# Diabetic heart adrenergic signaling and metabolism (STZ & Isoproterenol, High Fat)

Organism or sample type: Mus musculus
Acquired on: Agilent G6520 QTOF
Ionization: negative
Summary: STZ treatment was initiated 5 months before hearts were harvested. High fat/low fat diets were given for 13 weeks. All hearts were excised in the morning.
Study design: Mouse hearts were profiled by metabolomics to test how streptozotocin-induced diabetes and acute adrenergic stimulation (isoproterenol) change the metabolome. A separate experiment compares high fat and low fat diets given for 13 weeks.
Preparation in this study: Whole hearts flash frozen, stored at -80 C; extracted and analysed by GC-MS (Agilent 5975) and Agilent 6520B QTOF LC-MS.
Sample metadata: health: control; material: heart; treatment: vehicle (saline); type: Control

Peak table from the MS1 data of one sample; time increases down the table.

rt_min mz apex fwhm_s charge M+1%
0.12 280.221 1.6e3 42 - -
0.23 247.028 1.0e3 7 - -
0.23 678.566 8.4e2 25 - -
0.28 794.533 1.0e3 8 - -
0.30 258.906 2.1e3 91 - -
0.42 271.085 9.9e2 36 - -
0.46 619.559 9.7e2 64 - -
0.46 817.525 8.3e2 8 - -
0.48 794.528 1.1e3 53 - -
0.48 701.476 1.0e3 18 - -
0.55 329.234 8.7e2 16 - -
0.56 247.033 1.6e3 25 - -
0.58 678.574 8.9e2 14 - -
0.63 958.196 8.8e2 17 - -
0.65 325.014 9.1e2 15 - -
0.66 232.986 9.5e2 15 - -
0.70 600.209 1.3e3 92 - -
0.71 874.491 1.1e3 53 - -
0.73 849.473 2.4e3 15 - -
0.73 233.031 8.1e2 29 - -
0.78 232.991 9.5e2 9 - -
0.83 653.456 8.6e2 22 - -
0.85 849.483 2.2e3 32 - -
0.85 702.477 9.3e2 13 - -
0.86 836.513 8.9e2 47 - -
0.86 824.494 8.3e2 15 - -
0.88 698.523 8.0e2 12 - -
0.95 271.086 8.8e2 23 - -
1.01 249.021 8.3e2 26 - -
1.05 232.989 9.2e2 32 - -
1.05 874.497 8.2e2 4 - -
1.08 198.942 8.7e2 45 - -
1.09 407.134 8.2e2 9 - -
1.11 248.959 1.3e3 80 - -
1.13 465.109 1.0e3 25 - -
1.16 894.561 8.0e2 32 - -
1.18 777.515 8.9e2 20 - -
1.18 367.225 8.2e2 71 - -
1.18 681.542 8.1e2 41 - -
1.19 636.184 1.0e3 41 - -
